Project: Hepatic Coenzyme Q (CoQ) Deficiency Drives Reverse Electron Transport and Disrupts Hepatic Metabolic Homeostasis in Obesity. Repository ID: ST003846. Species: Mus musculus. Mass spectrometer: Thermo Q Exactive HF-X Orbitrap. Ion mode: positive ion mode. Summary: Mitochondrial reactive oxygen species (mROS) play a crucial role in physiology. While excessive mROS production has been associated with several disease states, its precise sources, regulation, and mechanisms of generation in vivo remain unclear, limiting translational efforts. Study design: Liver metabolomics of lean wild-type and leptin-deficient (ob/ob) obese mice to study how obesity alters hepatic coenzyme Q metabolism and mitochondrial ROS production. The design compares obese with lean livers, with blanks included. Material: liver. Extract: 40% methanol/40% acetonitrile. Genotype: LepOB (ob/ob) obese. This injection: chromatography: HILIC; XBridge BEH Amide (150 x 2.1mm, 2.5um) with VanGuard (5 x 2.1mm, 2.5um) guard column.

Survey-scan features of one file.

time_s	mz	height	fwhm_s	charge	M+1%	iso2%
137	305.157	1.5e6	144	-	-	-
137	436.114	1.4e6	5	1	19	31
137	159.008	9.7e5	5	1	3	-
137	200.035	5.4e5	7	-	-	-
137	219.041	5.1e5	5	-	-	-
137	349.184	4.4e5	141	1	15	-
137	241.011	2.9e5	8	-	-	-
137	458.096	2.9e5	7	1	19	36
137	177.019	2.4e5	7	-	-	-
140	252.079	4.2e5	9	1	16	32
143	179.036	5.7e5	9	-	-	-
143	181.034	2.6e5	8	-	-	-
144	144.982	5.5e6	37	1	4	44
144	262.982	8.8e5	22	-	-	-
144	103.956	8.7e5	37	1	2	50
144	200.023	6.0e5	141	-	-	-
144	233.915	5.7e5	27	1	16	90
144	121.967	4.1e5	31	-	-	-
144	186.009	4.0e5	24	1	6	45
145	128.954	6.9e5	15	-	-	-
145	123.965	2.0e5	5	-	-	-
146	220.971	1.9e5	15	-	-	-
148	238.063	2.0e5	11	1	14	38
153	173.079	2.8e6	35	1	6	-
153	136.062	6.9e5	11	1	5	-
154	74.097	2.8e5	78	-	-	-
156	268.105	4.6e6	5	1	11	1
156	100.113	1.9e5	32	1	8	-
158	80.949	2.2e5	21	-	-	-
161	114.067	1.6e6	6	1	4	-
162	137.046	7.0e5	6	1	5	7
164	156.984	6.1e5	9	1	4	33
164	115.958	3.6e5	9	-	-	-
165	173.916	2.0e5	13	-	-	-
166	88.076	3.3e5	56	-	-	-
169	198.989	2.8e5	13	-	-	-
169	141.999	2.6e5	7	-	-	-
173	246.170	2.2e5	15	1	13	-
174	400.116	6.5e6	8	1	19	31
174	422.098	9.5e5	8	1	19	31
174	444.080	2.6e5	8	1	20	33
174	240.102	2.1e5	8	1	16	-
175	203.016	2.1e5	5	-	-	-
181	74.097	2.2e5	43	-	-	-
185	144.982	8.5e6	12	-	-	-
185	146.981	3.9e6	12	-	-	-
185	128.954	9.0e5	11	1	1	-
186	198.989	2.6e5	37	1	6	-
194	220.971	2.6e5	33	-	-	-
197	262.982	1.0e6	40	1	7	-
197	141.005	2.9e5	67	-	-	-
197	138.968	2.1e5	42	1	13	-
199	180.979	1.3e6	87	-	-	-
201	344.985	2.2e5	40	1	12	-
207	179.036	1.1e6	51	1	4	44
207	162.009	2.8e5	60	-	-	-
208	232.155	1.5e6	11	1	12	-
208	292.992	2.1e5	11	1	7	-
210	135.003	8.9e5	10	1	3	-
210	210.989	3.2e5	10	1	5	-
222	104.993	1.7e6	88	-	-	-
222	220.971	2.5e5	42	-	-	-
226	188.071	3.5e5	8	1	10	-
226	205.098	2.7e5	8	1	12	-
227	198.989	2.6e5	20	1	5	-
229	199.002	3.2e5	144	-	-	-
229	220.118	2.0e5	8	1	11	-
231	120.102	2.0e5	7	-	-	-
234	166.087	1.4e6	9	1	10	-
234	120.081	8.8e5	9	1	9	-
235	131.962	2.0e5	87	-	-	-
237	144.982	9.2e6	79	1	4	46
237	103.956	1.7e6	88	1	2	49
237	235.913	8.8e5	90	1	6	23
237	186.996	5.2e5	87	-	-	-
237	88.076	2.9e5	48	-	-	-
248	132.102	2.8e6	10	1	5	-
248	86.097	1.0e6	10	1	5	-
248	176.066	3.7e5	8	1	5	-
249	233.915	1.0e6	90	-	-	-
249	121.967	7.1e5	88	1	3	50
249	413.138	5.7e5	7	1	19	4
249	116.107	1.9e5	16	1	8	-
253	173.079	3.2e6	99	1	6	1
256	218.139	2.1e6	8	1	10	-
257	239.149	5.6e6	239	1	10	-
257	128.954	1.2e6	74	-	-	-
257	256.176	8.7e5	214	1	10	-
257	74.097	2.4e5	48	-	-	-
257	234.918	2.3e5	48	-	-	-
257	212.150	1.9e5	22	1	10	-
259	195.123	6.7e6	54	1	9	1
259	151.097	1.8e6	14	1	7	1
259	175.058	1.0e6	6	1	6	-
259	89.060	6.9e5	20	1	4	5
259	133.086	6.7e5	65	1	7	-
259	122.082	5.9e5	9	1	5	11
259	88.076	5.0e5	17	-	-	-
259	137.108	3.5e5	18	1	8	-
259	100.113	3.2e5	23	1	7	-
259	177.112	3.1e5	65	1	9	10
259	168.123	2.6e5	12	1	7	-
259	254.072	2.3e5	58	-	-	-
260	188.007	3.6e5	54	-	-	-
260	112.087	2.4e5	7	-	-	-
262	141.066	9.9e5	5	1	5	-
262	186.009	8.0e5	55	-	-	-
262	262.091	5.3e5	7	1	7	-
262	123.056	3.3e5	8	-	-	-
263	211.069	1.5e6	7	1	7	-
263	189.087	3.4e5	14	-	-	-
263	198.088	2.6e5	8	1	9	-
265	773.078	2.2e5	10	1	17	30
267	251.037	2.4e6	9	1	4	9
267	108.012	1.4e6	8	-	-	-
267	398.034	4.3e5	12	1	6	-
267	127.022	3.9e5	12	-	-	-
267	143.049	3.3e5	11	-	-	-
267	501.067	2.8e5	9	1	8	24
267	523.049	2.8e5	12	1	12	17
268	126.022	4.6e7	12	1	2	5
268	204.996	2.8e5	8	-	-	-
268	376.052	2.6e5	9	-	-	-
268	88.076	2.6e5	5	-	-	-
268	118.063	2.1e5	5	1	7	-
268	130.050	1.9e5	15	-	-	-
268	282.120	1.9e5	9	-	-	-
270	221.035	6.1e5	10	1	7	45
272	118.087	6.4e7	13	1	0	-
272	119.090	3.8e6	12	1	3	-
272	235.166	3.4e6	9	1	11	1
272	144.102	3.7e5	10	1	9	-
272	211.069	3.0e5	9	-	-	-
272	334.184	2.8e5	10	1	15	-
273	140.068	7.7e6	10	1	5	-
273	257.147	4.9e6	8	1	10	1
273	176.140	6.0e5	14	1	8	-
274	156.042	2.6e5	12	-	-	-
274	118.110	2.1e5	5	-	-	-
274	118.063	1.9e5	5	-	-	-
275	132.102	2.3e6	12	1	6	-
277	86.097	1.1e6	10	1	5	-
277	121.967	2.3e5	14	-	-	-
279	122.082	6.2e5	10	1	4	-
280	169.986	9.8e5	54	-	-	-
280	129.103	5.7e5	5	-	-	-
282	121.967	2.7e5	10	-	-	-
282	316.983	1.9e5	38	-	-	-
283	88.076	3.1e5	30	-	-	-
287	104.993	1.1e6	37	-	-	-
291	179.036	1.8e6	5	1	4	-
291	74.097	1.3e6	6	1	4	-
291	297.202	7.0e5	6	1	13	-
291	267.968	6.1e5	5	-	-	-
291	269.966	5.4e5	5	-	-	-
291	162.009	2.7e5	6	-	-	-
291	253.176	2.4e5	8	1	9	-
291	341.229	2.3e5	5	1	17	-
295	199.101	3.9e5	8	1	9	-
296	138.055	1.8e6	10	1	8	-
296	180.979	8.7e5	23	-	-	-
296	128.026	2.0e5	17	-	-	-
297	150.059	2.7e5	13	-	-	-
301	88.076	2.7e5	5	-	-	-
308	148.004	3.1e6	29	1	2	4
308	128.018	2.5e6	21	1	3	1
308	251.037	2.1e6	17	1	4	9
308	108.012	1.4e6	22	-	-	-
308	127.025	1.1e6	22	-	-	-
308	143.049	3.9e5	20	-	-	-
308	127.022	3.7e5	24	-	-	-
308	128.026	3.5e5	13	-	-	-
308	523.048	2.5e5	22	-	-	-
308	501.066	2.1e5	14	-	-	-
309	204.996	1.2e6	22	1	4	4
309	246.022	3.3e5	24	-	-	-
309	413.998	3.1e5	21	-	-	-
309	288.984	3.0e5	20	-	-	-
309	310.966	2.5e5	30	-	-	-
310	104.107	5.0e7	8	1	0	-
310	105.111	3.1e6	7	1	2	-
310	388.254	6.3e5	14	1	17	-
310	245.972	3.5e5	27	-	-	-
310	393.209	2.8e5	11	1	16	-
310	432.280	2.1e5	14	1	19	-
312	305.157	3.2e6	16	1	12	1
312	300.202	2.0e6	212	1	12	-
312	344.228	1.4e6	22	1	15	2
312	349.183	1.0e6	13	1	16	1
312	327.201	5.1e5	16	1	14	-
312	262.165	4.7e5	5	1	14	-
313	160.037	8.5e5	6	1	8	-
314	138.055	9.5e6	6	1	8	-
314	283.175	2.2e6	213	1	12	-
314	98.976	1.5e6	46	1	2	-
314	157.975	2.6e5	68	1	6	40
316	140.002	1.1e7	47	1	4	1
316	261.131	6.9e6	43	1	10	1
316	181.029	4.4e6	62	1	7	-
316	180.979	2.1e6	41	1	4	1
316	262.982	1.4e6	14	-	-	-
316	186.996	5.3e5	13	-	-	-
316	145.050	3.7e5	6	-	-	-
316	297.991	3.1e5	41	1	9	-
316	256.965	2.3e5	42	1	6	-
316	177.112	2.0e5	42	-	-	-
317	204.123	6.1e7	6	1	10	1
317	226.105	2.9e6	6	1	9	-
317	104.993	1.9e6	14	-	-	-
317	167.032	9.0e5	6	1	6	-
317	85.029	4.6e5	5	-	-	-
317	222.005	3.7e5	20	1	8	-
317	205.121	2.4e5	6	-	-	-
317	182.081	2.4e5	6	-	-	-
317	143.995	2.2e5	51	1	7	-
318	217.105	8.0e6	40	1	9	1
318	200.023	1.4e6	43	1	7	1
318	199.001	4.3e5	66	-	-	-
318	338.968	3.3e5	17	-	-	-
318	344.985	2.9e5	13	1	8	-
318	220.971	2.7e5	12	-	-	-
318	138.968	2.3e5	13	-	-	-
319	233.915	3.9e5	27	-	-	-
319	235.913	3.4e5	26	-	-	-
319	186.009	3.1e5	27	1	8	47
321	173.079	2.2e6	40	1	6	-
322	104.071	1.1e6	7	1	4	-
322	184.090	8.2e5	5	1	9	-
322	130.086	4.5e5	7	-	-	-
323	141.066	4.2e5	8	1	6	-
326	118.087	2.5e6	6	1	6	-
326	72.082	7.9e5	6	-	-	-
327	144.982	6.5e6	26	1	4	-
327	205.068	5.0e5	6	1	6	-
327	121.966	4.6e5	24	-	-	-
327	211.069	4.6e5	6	1	7	-
327	181.033	3.2e5	19	1	6	-
329	179.035	6.9e5	17	-	-	-
329	383.116	6.9e5	13	-	-	-
331	137.071	4.1e6	6	1	7	-
331	219.027	2.4e5	16	-	-	-
333	203.053	2.2e7	13	1	7	1
333	248.149	3.6e6	6	1	11	-
333	146.980	3.1e6	26	1	4	-
333	120.102	2.3e6	7	1	4	-
333	279.039	1.6e6	16	1	8	2
333	103.956	1.2e6	25	1	3	49
333	399.081	5.5e5	12	1	10	-
333	290.076	4.4e5	9	2	21	-
333	158.997	4.1e5	32	-	-	-
333	162.009	3.0e5	16	-	-	-
333	301.021	2.6e5	16	-	-	-
333	459.102	2.5e5	13	1	16	-
333	339.060	2.2e5	13	1	12	-
333	219.018	2.1e5	14	1	7	9
333	200.044	2.0e5	6	-	-	-
335	413.138	1.3e6	8	1	17	4
335	123.965	2.0e5	24	-	-	-
339	116.071	3.9e6	7	1	6	-
339	204.134	3.7e5	11	-	-	-
339	160.035	2.2e5	7	-	-	-
340	252.078	6.8e5	7	1	9	-
342	230.096	2.0e6	6	1	9	4
342	158.013	1.7e6	43	1	4	1
342	186.106	2.1e5	6	-	-	-
343	177.007	1.9e5	41	-	-	-
345	198.989	3.9e5	17	1	4	-
345	218.034	2.3e5	41	1	8	-
346	128.954	1.1e6	38	-	-	-
346	186.996	4.8e5	15	-	-	-
346	220.971	2.4e5	14	1	6	-
348	144.982	5.6e6	7	1	4	45
348	103.956	9.3e5	7	-	-	-
348	105.954	4.9e5	7	-	-	-
348	121.966	4.7e5	7	-	-	-
348	233.915	4.4e5	6	-	-	-
348	235.913	3.7e5	6	-	-	-
348	186.009	3.3e5	6	-	-	-
348	88.076	3.1e5	43	-	-	-
348	138.968	2.0e5	16	-	-	-
349	123.965	2.1e5	6	-	-	-
350	245.107	2.5e6	7	1	9	4
350	144.928	7.3e5	5	-	-	-
350	278.956	4.3e5	5	-	-	-
350	184.090	3.1e5	7	-	-	-
350	179.035	3.0e5	7	-	-	-
350	267.089	2.3e5	5	-	-	-
352	283.063	2.0e7	4	1	9	7
352	202.969	2.3e5	5	-	-	-
352	222.046	2.0e5	4	-	-	-
353	218.943	3.1e6	9	1	5	13
353	196.953	4.5e5	13	1	5	-
353	274.910	3.6e5	9	-	-	-
353	96.926	2.5e5	8	-	-	-
353	350.896	2.2e5	10	-	-	-
354	136.940	5.1e7	6	1	2	16
354	234.917	2.6e7	6	1	4	23
354	332.894	1.9e7	5	1	7	29
354	176.875	8.2e6	8	1	1	20
354	528.848	3.5e6	5	1	10	40
354	316.920	3.0e6	8	1	7	24
354	430.871	2.8e6	5	1	8	35
354	626.825	2.4e6	5	-	-	-
354	94.930	2.3e6	9	-	-	-
354	294.929	1.4e6	9	1	6	16
354	290.884	1.4e6	6	1	5	26
354	414.897	1.2e6	6	1	9	30
354	628.823	1.2e6	5	-	-	-
354	392.906	1.2e6	8	1	8	20
354	372.829	8.5e5	6	-	-	-
354	512.875	7.7e5	6	1	11	37
354	192.907	5.9e5	6	-	-	-
354	336.890	5.8e5	5	-	-	-
354	724.803	5.6e5	5	-	-	-
354	470.807	5.5e5	6	1	11	43
354	610.852	5.5e5	6	-	-	-
354	238.913	4.4e5	5	-	-	-
354	666.761	3.9e5	5	-	-	-
354	409.184	3.3e5	14	1	18	11
354	568.784	3.1e5	6	-	-	-
354	490.884	3.1e5	6	1	13	27
354	374.828	3.1e5	6	-	-	-
354	140.937	2.9e5	6	-	-	-
354	708.829	2.9e5	5	-	-	-
354	612.849	2.6e5	5	-	-	-
354	532.844	2.6e5	5	-	-	-
354	486.838	2.4e5	5	-	-	-
354	588.861	2.0e5	6	-	-	-
355	96.928	3.5e5	9	-	-	-
356	84.912	6.8e5	5	-	-	-
356	86.909	2.6e5	6	-	-	-
358	277.105	5.0e6	16	1	11	7
358	321.131	2.7e6	14	1	12	6
358	189.053	1.8e6	13	1	6	7
358	365.157	1.0e6	14	-	-	-
358	120.967	5.5e5	14	-	-	-
358	300.946	5.0e5	10	1	5	-
358	376.933	3.1e5	8	1	9	17
358	198.053	2.4e5	6	-	-	-
359	233.079	5.7e6	16	1	8	6
359	179.035	4.2e6	4	-	-	-
359	181.033	1.9e6	4	-	-	-
359	160.902	1.6e6	8	-	-	-
359	162.009	6.3e5	5	-	-	-
359	202.969	3.0e5	8	-	-	-
359	164.007	2.8e5	5	-	-	-
359	162.900	2.3e5	7	-	-	-
359	78.956	2.0e5	9	-	-	-
360	278.956	5.5e5	11	1	7	-
360	151.144	2.6e5	5	-	-	-
360	267.968	2.1e5	4	-	-	-
362	76.076	9.9e5	8	1	3	-
362	144.928	7.3e5	13	-	-	-
363	129.066	3.1e5	7	-	-	-
366	218.034	1.9e5	21	1	7	-
367	182.032	2.0e5	21	1	8	-
368	158.013	1.4e6	21	-	-	-
368	200.023	1.1e6	22	-	-	-
368	121.967	6.7e5	17	-	-	-
368	199.001	3.8e5	20	-	-	-
368	188.007	2.6e5	16	-	-	-
368	133.086	2.4e5	11	-	-	-
370	110.028	5.4e5	7	-	-	-
370	123.965	3.1e5	17	-	-	-
372	132.077	9.9e6	5	1	4	-
372	195.123	2.8e6	16	1	9	1
372	239.149	2.8e6	16	1	10	1
372	283.175	9.8e5	17	1	12	-
372	300.202	8.4e5	17	1	12	-
372	151.097	4.9e5	16	1	7	-
372	256.176	4.0e5	16	-	-	-
372	90.056	3.6e5	5	-	-	-
372	170.033	3.1e5	6	-	-	-
372	89.060	2.6e5	16	-	-	-
372	133.086	2.6e5	5	-	-	-
372	157.975	2.2e5	21	-	-	-
372	327.201	1.9e5	17	-	-	-
374	144.982	8.3e6	17	1	5	47
374	103.956	1.5e6	17	1	2	49
374	233.915	6.2e5	14	-	-	-
374	235.913	5.9e5	14	-	-	-
374	186.009	5.6e5	16	1	6	-
374	104.071	2.4e5	7	-	-	-
375	123.056	3.8e5	7	-	-	-
375	247.058	2.2e5	8	-	-	-
375	255.098	2.2e5	8	1	12	-
375	131.962	1.9e5	17	-	-	-
376	179.036	5.4e6	5	-	-	-
376	181.034	2.4e6	6	-	-	-
376	198.989	3.3e5	41	-	-	-
378	202.970	3.2e5	8	-	-	-
378	176.041	2.7e5	5	-	-	-
379	104.993	2.9e7	7	1	2	-
379	268.999	2.8e7	5	1	6	1
379	186.996	2.2e7	5	1	5	1
379	128.954	8.2e6	8	1	1	1
379	351.002	6.5e6	5	1	7	-
379	433.005	4.8e6	5	1	12	-
379	292.960	2.8e6	5	1	5	-
379	226.988	2.8e6	5	1	4	22
